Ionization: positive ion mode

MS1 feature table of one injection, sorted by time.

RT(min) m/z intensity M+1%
0.11 139.968 1.7e1 -
0.14 117.937 2.0e1 -
0.20 142.964 1.5e1 -
0.25 128.953 4.6e1 -
0.26 145.933 2.6e1 -
0.26 186.958 2.5e1 -
0.27 130.009 1.5e1 -
0.29 130.970 5.2e1 -
0.35 128.953 4.0e1 -
0.35 158.002 2.8e1 -
0.38 186.953 2.0e1 -
0.42 102.019 1.6e1 -
0.45 142.962 1.7e1 -
0.49 117.939 2.1e1 -
0.51 186.957 2.7e1 -
0.51 145.931 2.5e1 -
0.52 158.961 7.9e1 -
0.52 128.952 3.6e1 -
0.52 158.002 2.1e1 -
0.56 143.961 2.7e1 -
0.64 130.970 3.9e1 -
0.65 145.934 3.3e1 -
0.68 146.165 4.9e1 -
0.70 129.032 5.9e1 -
0.70 615.817 5.3e1 -
0.70 470.880 3.2e1 -
0.70 898.722 2.8e1 -
0.71 255.932 8.3e1 -
0.71 610.840 7.7e1 -
0.71 674.771 7.4e1 -
0.71 450.872 7.3e1 -
0.71 528.847 7.1e1 -
0.71 584.848 6.7e1 -
0.71 482.823 4.6e1 -
0.71 442.838 4.5e1 -
0.71 785.750 4.5e1 -
0.71 868.763 4.5e1 -
0.71 585.851 4.5e1 -
0.71 298.927 4.4e1 -
0.71 110.319 4.1e1 -
